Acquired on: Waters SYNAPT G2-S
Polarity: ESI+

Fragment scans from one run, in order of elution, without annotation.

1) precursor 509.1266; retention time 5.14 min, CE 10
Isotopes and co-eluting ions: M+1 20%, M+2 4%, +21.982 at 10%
m/z (Th)	Height
72.0233	0.118
85.9431	0.100
120.9482	0.100
204.9106	0.093
209.9449	0.127
220.1290	0.107
232.2728	0.107
235.1512	0.093
245.0339	0.260
273.0052	0.341
275.9926	0.483
276.0045	0.245
286.0446	0.260
306.9545	0.220
308.3574	0.107
324.8415	0.220
332.0492	0.183
333.0501	0.187
347.0688	0.176
347.0793	1.000
348.0770	0.200
349.0853	0.134
378.0214	0.247
380.0176	0.287
392.7173	0.147
426.0750	0.100
445.6546	0.140
463.7387	0.160

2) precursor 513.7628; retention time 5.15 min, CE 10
m/z (Th)	Height
55.9161	0.046
71.0393	0.036
80.1048	0.034
93.0710	0.062
170.1351	0.036
255.9419	0.034
329.0751	0.056
338.9951	0.034
368.1970	0.039
382.9989	0.089
415.2021	0.034
424.6573	0.046
438.9258	0.036
451.6631	0.039
485.4019	0.036
505.2617	0.085
505.7458	0.082
513.7627	1.000

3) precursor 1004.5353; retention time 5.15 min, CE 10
m/z (Th)	Height
66.0133	0.054
88.9701	0.047
119.0322	0.047
126.0349	0.047
133.8834	0.050
144.8598	0.050
144.8713	0.050
145.0492	0.057
240.0524	0.054
326.1387	0.067
428.7256	0.047
502.5239	0.050
512.1873	0.064
525.1499	0.057
603.9936	0.047
649.6578	0.050
701.4318	0.050
761.0138	0.064
781.7605	0.047
868.2042	0.047
873.6541	0.047
894.1221	0.054
1004.5408	1.000

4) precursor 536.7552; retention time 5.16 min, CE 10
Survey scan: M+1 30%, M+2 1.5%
m/z (Th)	Height
62.0914	0.083
79.0534	0.060
106.0743	0.045
121.0995	0.053
131.1747	0.026
138.1320	0.034
162.1334	0.066
192.2047	0.026
199.1429	0.039
323.9617	0.034
330.7257	0.054
364.8968	0.038
379.0303	0.043
425.2301	0.028
452.6671	0.030
455.7175	0.036
457.2955	0.036
499.2438	0.122
507.3324	0.083
528.2383	0.054
536.7536	1.000

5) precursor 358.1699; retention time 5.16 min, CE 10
m/z (Th)	Height
96.9101	0.183
98.9736	0.536
117.9394	0.196
127.1295	0.405
134.1019	0.379
145.0995	0.758
146.0220	0.431
189.0080	0.288
200.9991	0.248
202.8263	0.183
206.0357	0.471
221.0117	0.301
242.0506	1.000
256.2261	0.366
261.0247	0.222
263.0574	0.771
299.8966	0.248
311.2336	0.248
314.8187	0.471
329.0743	0.601
336.3225	0.235
338.6939	0.222
349.1371	0.183
358.1682	0.928

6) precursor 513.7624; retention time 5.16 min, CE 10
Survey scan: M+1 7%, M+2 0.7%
m/z (Th)	Height
51.9799	0.065
75.8828	0.075
101.9558	0.075
112.9507	0.065
223.0796	0.117
231.0674	0.089
253.1943	0.117
281.9267	0.065
288.3446	0.150
288.3608	0.065
312.0717	0.093
313.2805	0.168
321.0458	0.098
321.3983	0.065
334.1377	0.210
335.6664	0.416
337.1128	0.070
451.4432	0.070
478.8116	0.065
504.7589	0.098
513.7640	1.000

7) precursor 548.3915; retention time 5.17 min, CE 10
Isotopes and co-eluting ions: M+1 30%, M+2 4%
m/z (Th)	Height
56.9387	0.286
57.9829	0.268
161.1306	1.000
255.2083	0.536
264.1691	0.250
301.0671	0.482
331.1324	0.339
389.1826	0.464
391.1003	0.447
417.4802	0.268
418.9332	0.393
450.5323	0.696
509.7493	0.339
510.1189	0.339
529.7388	0.357
530.3820	0.464
531.3612	0.268
548.3985	0.571

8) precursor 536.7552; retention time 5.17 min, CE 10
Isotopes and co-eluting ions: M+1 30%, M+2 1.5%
m/z (Th)	Height
67.0540	0.093
86.0995	0.132
127.0400	0.057
183.0719	0.066
186.2048	0.272
302.9320	0.042
313.2639	0.171
333.1162	0.063
342.9070	0.060
386.7208	0.081
416.3451	0.054
423.0829	0.096
450.7715	0.078
458.1083	0.057
464.2245	0.153
493.3377	0.108
494.7346	0.165
495.0777	0.045
496.8565	0.054
514.1368	0.042
520.0554	0.048
527.7572	0.105
536.7531	1.000

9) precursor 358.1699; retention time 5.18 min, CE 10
m/z (Th)	Height
102.9675	0.120
146.0248	0.500
149.1339	0.126
182.0269	0.169
201.0080	0.163
249.0058	0.133
256.0131	0.157
281.8257	0.096
306.8969	0.084
340.1569	0.102
344.0474	0.084
358.1683	1.000

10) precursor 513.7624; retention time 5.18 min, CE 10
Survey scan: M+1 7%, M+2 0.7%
m/z (Th)	Height
71.0584	0.326
74.0058	0.349
112.9993	0.349
122.9136	0.535
179.1456	0.326
182.1888	0.326
226.2407	0.326
233.1964	0.326
264.0252	0.372
281.1897	0.326
286.1570	0.349
349.2046	0.349
362.9847	1.000
380.4649	0.326
415.3335	0.372
432.6546	0.651
499.0590	0.349
504.7574	0.419
508.7095	0.791

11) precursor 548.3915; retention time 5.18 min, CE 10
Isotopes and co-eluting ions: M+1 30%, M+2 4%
m/z (Th)	Height
76.0270	0.242
210.9723	0.288
333.6516	0.485
390.6821	0.545
399.3499	0.242
405.6588	0.212
416.3627	0.288
417.3354	0.318
434.3412	0.258
481.5127	0.212
502.5211	0.242
519.7693	0.348
544.1830	0.227
548.3912	1.000

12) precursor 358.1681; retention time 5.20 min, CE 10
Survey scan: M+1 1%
m/z (Th)	Height
64.9704	0.283
88.8907	0.302
112.9879	0.353
115.0549	0.358
162.1283	0.849
166.9579	0.317
170.9946	0.717
181.0844	0.396
182.9980	0.340
201.0018	0.415
236.2894	0.302
263.0574	0.528
272.1026	0.717
285.0230	0.321
292.8630	0.264
299.9412	1.000
317.1453	0.434
321.2535	0.396
353.7196	0.302
354.0261	0.642

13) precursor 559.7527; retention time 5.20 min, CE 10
m/z (Th)	Height
135.0336	0.259
236.9830	0.389
239.0166	0.352
255.2174	0.500
297.0253	0.333
298.8607	0.296
301.2194	0.352
310.9666	0.259
350.6886	0.574
390.2044	0.667
398.3313	0.444
398.3457	0.926
402.1581	1.000
416.3600	0.629
417.2213	0.315
417.3506	0.426
417.7671	0.278
457.9620	0.333
458.3638	0.315
470.7263	0.370
503.2953	0.389
518.7330	0.296
518.7631	0.278
529.2666	0.556
536.7415	0.622
536.7516	0.279
537.7438	0.352
538.2505	0.889

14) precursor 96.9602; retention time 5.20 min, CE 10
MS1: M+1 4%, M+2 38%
m/z (Th)	Height
64.3407	1.000
72.9574	0.848
78.3879	0.848

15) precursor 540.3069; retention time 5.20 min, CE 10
m/z (Th)	Height
66.9165	0.246
69.9449	0.231
163.8633	0.215
228.8351	0.523
255.2096	0.569
262.0298	0.215
275.7364	0.292
397.7177	0.308
436.1010	0.215
436.3767	0.723
467.1770	1.000
499.8241	0.261
500.1396	0.231
510.3850	0.231
514.5183	0.646

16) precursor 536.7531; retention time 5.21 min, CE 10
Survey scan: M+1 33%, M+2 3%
m/z (Th)	Height
65.0469	0.053
92.8604	0.046
114.0901	0.126
127.0379	0.099
165.1244	0.112
184.9308	0.050
200.9843	0.093
206.8984	0.050
216.9787	0.050
233.7903	0.050
255.1766	0.050
256.2951	0.079
336.1623	0.050
336.1934	0.063
344.4224	0.069
369.9711	0.076
436.0621	0.109
441.1172	0.053
452.0469	0.103
457.7049	0.189
476.3110	0.050
477.2129	0.050
487.9265	0.069
524.3227	0.126
528.2636	0.126
528.7418	0.066
530.3854	0.086
536.7478	1.000

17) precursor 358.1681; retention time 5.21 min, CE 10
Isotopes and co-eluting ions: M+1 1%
m/z (Th)	Height
52.0603	0.333
75.9804	0.381
84.9858	0.381
108.0826	0.548
112.0780	0.381
117.0661	0.569
124.1119	0.548
140.9841	0.405
158.9961	1.000
170.9946	0.643
195.1093	0.786
208.9038	0.405
213.1612	0.500
281.0191	0.619
286.2311	0.357
292.2971	0.357
321.0535	0.548
321.7451	0.500
323.7849	0.357
358.1682	0.857

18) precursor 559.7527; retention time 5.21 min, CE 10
m/z (Th)	Height
84.9585	0.088
200.9669	0.088
238.8030	0.133
261.0252	0.088
274.2282	0.193
281.9763	0.077
308.6782	0.520
309.1815	0.094
386.8243	0.221
390.2094	0.370
399.9962	0.105
416.3492	0.110
420.6539	0.094
438.7503	0.083
442.2319	0.287
458.3574	0.122
471.2202	0.238
471.2319	0.414
519.7336	0.282
536.7471	0.514
537.2517	1.000
537.7540	0.188
538.2381	0.376
538.7433	0.221
543.3736	0.144

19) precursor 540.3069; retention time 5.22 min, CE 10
m/z (Th)	Height
69.0297	0.263
86.0025	0.263
101.0706	0.263
103.0484	0.263
106.1432	0.246
161.1287	0.298
239.9661	0.421
248.1448	0.263
275.9900	1.000
289.8539	0.263
309.0908	0.263
332.9909	0.263
441.7269	0.333
498.7019	0.509
509.1462	0.281

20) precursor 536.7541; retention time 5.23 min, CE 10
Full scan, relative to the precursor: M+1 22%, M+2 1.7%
m/z (Th)	Height
63.0917	0.042
70.9197	0.056
91.9294	0.032
152.9621	0.041
161.8469	0.030
168.1360	0.048
180.0447	0.030
187.7916	0.030
229.2020	0.050
355.0442	0.048
380.0069	0.032
458.7084	0.054
524.4980	0.030
536.7574	1.000

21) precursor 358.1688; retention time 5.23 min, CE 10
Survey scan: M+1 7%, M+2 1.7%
m/z (Th)	Height
67.9752	0.417
92.8751	0.389
93.0688	0.694
98.9702	0.631
140.9852	0.472
152.9858	0.417
192.8583	0.444
204.8374	0.694
233.8409	0.389
245.9289	0.389
255.2065	1.000
292.0389	0.611
298.2471	0.806
319.1650	0.972
329.0764	0.750
329.7802	0.500
336.6640	0.472
345.0498	0.694
358.1641	0.917

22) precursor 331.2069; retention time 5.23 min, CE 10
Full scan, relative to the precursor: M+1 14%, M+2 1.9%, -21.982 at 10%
m/z (Th)	Height
111.9150	0.031
128.8826	0.031
172.0120	0.056
183.2221	0.031
203.0901	0.109
215.8448	0.049
220.1658	0.031
229.8213	0.060
255.0177	0.097
257.0164	0.029
261.7504	0.029
291.0096	0.068
319.8037	0.029
331.2085	1.000

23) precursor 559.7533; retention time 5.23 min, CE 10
m/z (Th)	Height
55.0801	0.096
78.1028	0.071
91.0025	0.076
107.0717	0.071
153.8629	0.081
201.0080	0.107
261.0277	0.117
262.8033	0.091
263.2305	0.112
330.3758	0.076
331.3645	0.076
345.0472	0.091
354.9392	0.071
363.0542	0.234
392.6583	0.249
400.2289	0.086
454.0257	0.122
470.7267	0.081
470.7337	0.244
495.1018	0.122
512.3568	0.167
535.2660	0.071
536.2498	0.142
536.7502	1.000
537.2485	0.609
537.7428	0.364
537.7625	0.488
559.7563	0.213

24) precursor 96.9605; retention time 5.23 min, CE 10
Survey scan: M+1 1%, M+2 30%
m/z (Th)	Height
55.2666	1.000

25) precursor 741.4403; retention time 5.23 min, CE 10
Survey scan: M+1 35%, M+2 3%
m/z (Th)	Height
75.9080	0.270
78.9780	0.238
80.0451	0.254
143.0353	0.238
179.8820	0.254
183.8016	0.222
255.2088	0.428
255.2187	0.700
297.3179	0.238
311.8802	0.556
311.9907	0.238
372.2852	1.000
398.3125	0.238
400.3251	0.254
402.1320	0.222
418.3407	0.302
423.3079	0.222
435.2716	0.302
436.2637	0.238
437.2750	0.508
481.1722	0.254
585.6193	0.222
627.6493	0.635
644.8309	0.254
720.6797	0.508

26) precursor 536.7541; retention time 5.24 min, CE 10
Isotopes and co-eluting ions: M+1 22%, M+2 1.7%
m/z (Th)	Height
179.0861	0.028
201.0034	0.026
273.0409	0.054
343.3283	0.026
354.2003	0.028
375.7867	0.028
432.0874	0.026
476.0677	0.028
511.4667	0.028
536.7556	1.000

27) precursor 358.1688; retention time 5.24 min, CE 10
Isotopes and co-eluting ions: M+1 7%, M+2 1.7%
m/z (Th)	Height
97.9545	0.500
161.0305	0.971
201.0056	0.471
238.9886	0.441
248.0532	1.000
275.7940	0.618
282.8835	0.618
288.2345	0.794
332.1640	0.441
335.7191	0.441

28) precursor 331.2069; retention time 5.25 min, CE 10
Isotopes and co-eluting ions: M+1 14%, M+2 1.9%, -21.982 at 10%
m/z (Th)	Height
67.0406	0.041
69.9025	0.046
128.8449	0.043
209.8754	0.049
226.0367	0.043
248.8251	0.052
250.2989	0.060
274.1696	0.054
304.2966	0.041
331.2081	1.000

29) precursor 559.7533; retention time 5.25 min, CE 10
m/z (Th)	Height
53.0017	0.156
138.1328	0.219
255.2083	0.490
328.2259	0.146
331.3147	0.156
338.3045	0.156
361.4123	0.365
399.6729	0.625
402.3354	0.177
404.2329	0.177
416.3539	0.146
434.3116	0.146
470.7263	0.438
472.2300	0.198
496.2193	0.271
537.2504	1.000
539.4969	0.510
545.8166	0.146
550.0113	0.156

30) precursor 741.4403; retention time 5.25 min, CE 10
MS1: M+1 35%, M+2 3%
m/z (Th)	Height
61.0890	0.182
123.0887	0.171
131.0836	0.342
162.1373	0.490
254.1974	0.216
255.2018	0.297
255.2085	0.793
255.7742	0.159
256.2109	0.820
274.2226	0.592
299.2328	0.205
435.2525	0.262
435.2710	0.342
436.2789	0.262
437.2836	0.239
478.8116	0.171
495.5206	0.171
499.4572	0.456
514.9624	0.171
565.6350	0.683
578.3715	0.262
579.3736	0.194
580.3904	0.171
625.9227	0.159
639.2617	0.182
711.1039	0.182
734.6832	0.159
741.4388	1.000

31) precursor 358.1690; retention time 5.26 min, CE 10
m/z (Th)	Height
73.0248	0.211
91.9591	0.211
102.9712	0.394
118.0153	0.211
147.1163	0.211
176.0310	0.690
179.8439	0.197
201.0062	1.000
224.7704	0.211
245.0506	0.408
261.8542	0.521
263.0579	0.211
272.2402	0.423
286.2494	0.296
299.8284	0.310
305.9138	0.211
309.1839	0.690
318.0340	0.225
329.0773	0.747
358.1724	0.549

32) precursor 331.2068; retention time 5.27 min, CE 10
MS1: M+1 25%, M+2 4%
m/z (Th)	Height
68.9084	0.083
108.0576	0.077
152.9587	0.083
155.8569	0.193
159.1562	0.083
232.8173	0.083
249.8256	0.088
250.8276	0.105
293.9168	0.171
331.2026	1.000
331.2104	0.236

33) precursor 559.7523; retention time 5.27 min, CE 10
m/z (Th)	Height
95.9381	1.000
98.9753	0.322
104.0799	0.124
144.0018	0.124
201.0084	0.834
221.0096	0.190
231.0132	0.339
279.8706	0.124
308.6788	0.231
309.3065	0.124
318.1390	0.215
332.1035	0.149
346.1949	0.645
386.3267	0.124
403.9177	0.240
415.7488	0.132
416.3403	0.174
427.0709	0.289
438.3669	0.190
444.3455	0.231
471.2290	0.149
471.4550	0.124
479.7265	0.298
494.2282	0.182
536.7491	0.198
537.2535	0.604
537.7402	0.322
540.8122	0.868

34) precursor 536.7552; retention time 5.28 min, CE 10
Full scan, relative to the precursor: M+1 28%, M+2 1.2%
m/z (Th)	Height
109.8690	0.061
109.8965	0.061
110.0328	1.000
130.8346	0.061
131.0822	0.100
158.0383	0.061
162.1278	0.114
190.0777	0.061
237.9341	0.061
249.1629	0.088
255.2082	0.180
258.9540	0.215
291.2261	0.066
297.0272	0.075
314.1834	0.070
358.2015	0.083
363.0956	0.088
380.3287	0.101
435.3254	0.105
453.7929	0.149
473.0120	0.061
495.2697	0.061
509.1488	0.118
519.1661	0.101
527.7736	0.096
533.3992	0.232
536.7479	0.959

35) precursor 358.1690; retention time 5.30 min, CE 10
m/z (Th)	Height
105.0692	0.289
107.0825	0.615
146.1064	0.385
158.9942	0.846
192.0380	0.346
201.0017	0.385
219.7803	0.269
221.8263	0.269
243.0601	0.308
248.2009	0.692
258.2273	0.308
296.9065	0.269
308.0703	0.750
320.0984	0.500
358.1660	1.000

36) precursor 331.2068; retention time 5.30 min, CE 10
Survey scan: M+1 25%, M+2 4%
m/z (Th)	Height
151.8949	0.298
172.0689	0.509
180.0918	0.474
187.1661	0.281
210.9338	0.404
213.8810	0.438
247.0009	0.544
249.8348	0.456
250.8247	0.456
257.1453	0.263
271.0147	0.246
290.8503	0.404
305.8874	0.263
331.2113	1.000

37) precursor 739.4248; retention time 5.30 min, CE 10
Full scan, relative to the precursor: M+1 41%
m/z (Th)	Height
101.9910	0.095
287.0739	0.129
349.3553	0.095
356.2518	0.102
381.3084	0.102
414.3389	0.102
416.3242	0.211
458.2820	0.136
461.8345	0.102
508.1227	0.102
514.7814	0.102
515.3663	0.320
518.7369	0.102
579.3751	0.190
580.3784	0.102
643.8708	0.095
713.3371	0.109
734.9728	0.095
739.4267	1.000

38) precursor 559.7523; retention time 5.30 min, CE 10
m/z (Th)	Height
72.8920	0.165
155.0823	0.330
181.0494	0.155
270.1677	0.278
388.7481	0.258
389.6708	0.309
394.1474	0.381
404.7205	0.351
416.3507	0.155
417.3579	0.155
470.7296	0.732
477.3014	0.155
505.2610	0.206
513.0819	0.155
517.8720	0.144
526.5591	0.144
536.7454	1.000
544.4037	0.155
553.2026	0.155

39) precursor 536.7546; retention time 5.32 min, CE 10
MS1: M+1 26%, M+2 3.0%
m/z (Th)	Height
203.2604	0.073
216.7953	0.151
285.1371	0.135
310.0664	0.078
345.0440	0.125
349.1883	0.213
380.1938	0.146
380.2313	0.224
391.1212	0.078
452.5177	0.151
471.2426	0.146
472.8358	0.073
494.1112	0.328
527.7460	0.180
527.7558	0.113
536.7531	1.000

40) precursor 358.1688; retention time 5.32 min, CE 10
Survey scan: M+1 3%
m/z (Th)	Height
57.0339	0.117
67.9521	0.115
74.0816	0.109
92.1264	0.109
104.9596	0.139
109.0541	0.109
109.1109	0.358
127.9953	0.109
155.0278	0.161
194.8586	0.117
212.2162	0.438
221.9354	0.161
223.0452	0.117
260.1374	1.000
293.8274	0.277
314.1519	0.255
329.0785	0.292
344.8361	0.102

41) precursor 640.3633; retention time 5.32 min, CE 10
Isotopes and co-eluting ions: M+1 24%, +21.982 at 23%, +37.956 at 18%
m/z (Th)	Height
84.0790	0.567
109.0062	0.198
116.0640	0.237
188.1149	0.303
211.1059	0.198
285.2657	0.198
295.0341	0.185
308.1383	0.185
323.2505	0.198
343.2632	0.567
343.3117	0.185
356.8203	0.198
362.7848	0.752
503.0299	0.198
512.8629	0.198
561.1839	0.185
582.9611	0.224
608.3657	0.198
610.3604	0.475
621.1917	0.594
640.3596	0.647
640.3724	1.000

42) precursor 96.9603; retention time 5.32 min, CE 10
m/z (Th)	Height
53.6234	0.483
74.4431	1.000
89.1003	0.517
93.3559	0.517

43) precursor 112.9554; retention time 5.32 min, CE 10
m/z (Th)	Height
66.4748	0.847
69.4319	1.000
80.3837	0.908

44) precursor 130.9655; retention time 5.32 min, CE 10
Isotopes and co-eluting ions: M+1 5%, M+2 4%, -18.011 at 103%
m/z (Th)	Height
68.9356	0.471
80.0098	1.000
105.0707	0.787
117.1298	0.413

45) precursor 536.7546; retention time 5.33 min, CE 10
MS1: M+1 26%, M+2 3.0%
m/z (Th)	Height
99.0788	0.090
102.9241	0.090
145.0483	0.132
173.1332	0.198
176.0530	0.090
212.1004	0.144
227.9365	0.108
286.8671	0.096
297.0270	0.270
345.8352	0.102
442.9283	0.096
527.3041	0.174
531.0344	0.096
531.0627	0.090
533.4893	0.186
534.1667	0.096
536.7614	1.000

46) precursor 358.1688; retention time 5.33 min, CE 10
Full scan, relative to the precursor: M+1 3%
m/z (Th)	Height
128.8936	0.461
138.9744	0.289
139.9538	0.442
193.9627	0.404
204.9560	0.289
268.2856	0.346
282.2219	0.442
297.0195	0.365
314.8202	1.000
325.1110	0.558

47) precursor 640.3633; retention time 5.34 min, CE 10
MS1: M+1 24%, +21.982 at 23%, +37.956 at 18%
m/z (Th)	Height
146.1863	0.306
219.2024	0.326
244.9524	0.531
251.2227	0.306
311.9865	0.490
333.2074	0.286
376.1945	0.286
410.9444	0.286
413.0336	0.306
480.1425	0.306
528.1501	0.286
535.0457	0.306
544.2770	0.531
553.2265	0.837
564.1024	0.326
610.3234	0.286
631.6124	0.306
640.3712	1.000

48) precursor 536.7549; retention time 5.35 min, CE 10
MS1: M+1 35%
m/z (Th)	Height
88.0841	0.123
92.1257	0.115
117.9920	0.123
145.0495	0.238
192.0289	0.115
291.1319	0.115
371.7902	0.123
423.9171	0.115
447.1227	0.123
491.3504	0.156
494.2654	0.131
528.7673	0.246
532.4782	0.115
536.7556	1.000

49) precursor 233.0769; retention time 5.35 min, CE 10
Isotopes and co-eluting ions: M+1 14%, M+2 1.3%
m/z (Th)	Height
61.0130	0.246
112.9654	0.298
119.0902	0.790
132.9024	0.895
162.9999	0.294
170.8236	0.263
192.8791	1.000
229.1225	0.298
233.0763	0.639

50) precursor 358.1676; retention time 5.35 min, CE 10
m/z (Th)	Height
158.9958	0.528
161.1302	0.778
235.9575	0.500
258.2156	0.417
290.8649	1.000
317.1637	0.667
346.0545	0.417

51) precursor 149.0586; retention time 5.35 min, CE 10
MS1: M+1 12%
m/z (Th)	Height
110.0639	1.000
110.0894	0.677
136.8797	0.484
